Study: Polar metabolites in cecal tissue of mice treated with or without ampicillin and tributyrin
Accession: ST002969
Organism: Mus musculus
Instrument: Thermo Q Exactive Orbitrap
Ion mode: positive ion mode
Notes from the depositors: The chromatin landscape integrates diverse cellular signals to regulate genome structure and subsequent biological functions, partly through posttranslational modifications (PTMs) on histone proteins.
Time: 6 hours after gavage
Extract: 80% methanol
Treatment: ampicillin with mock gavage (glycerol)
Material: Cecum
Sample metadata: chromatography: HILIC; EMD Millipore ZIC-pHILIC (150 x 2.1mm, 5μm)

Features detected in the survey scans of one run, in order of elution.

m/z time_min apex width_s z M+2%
300.129 12.76 8.8e4 20 - -
203.053 12.76 7.9e4 12 - -
274.188 12.76 6.6e4 16 - -
453.235 12.76 9.3e4 14 1 -
229.118 12.79 8.0e5 23 1 -
244.129 12.79 6.8e5 14 1 -
147.076 12.79 5.2e5 31 - -
74.071 12.79 3.3e5 19 - -
180.087 12.79 2.3e5 25 - -
304.139 12.79 1.0e5 10 - -
220.118 12.79 7.8e4 16 - -
198.076 12.79 6.9e4 12 - -
159.076 12.82 1.2e5 14 - -
296.134 12.82 9.8e4 12 - -
444.142 12.83 2.6e5 10 1 -
460.116 12.83 1.5e5 10 1 9
487.280 12.83 1.3e5 10 1 -
465.209 12.83 1.1e5 15 - -
404.149 12.86 5.0e5 11 1 -
422.159 12.86 4.5e5 13 - -
247.140 12.86 4.0e5 13 - -
385.129 12.86 3.1e5 10 - -
203.103 12.86 2.5e5 11 - -
202.180 12.86 2.2e5 81 - -
218.102 12.86 2.2e5 10 - -
308.091 12.86 1.4e5 12 - -
138.600 12.86 1.2e5 12 - -
113.034 12.86 1.0e5 18 - -
491.180 12.86 3.6e5 8 1 -
701.245 12.86 2.6e5 9 1 -
507.155 12.86 1.9e5 9 1 10
167.093 12.89 6.9e5 23 - -
105.110 12.89 2.5e5 13 - -
269.095 12.89 2.2e5 8 - -
336.087 12.89 2.0e5 10 - -
474.164 12.89 2.7e5 17 1 -
533.295 12.89 1.3e5 9 - -
445.163 12.89 1.2e5 15 - -
565.155 12.89 1.1e5 19 - -
717.217 12.89 1.1e5 9 1 -
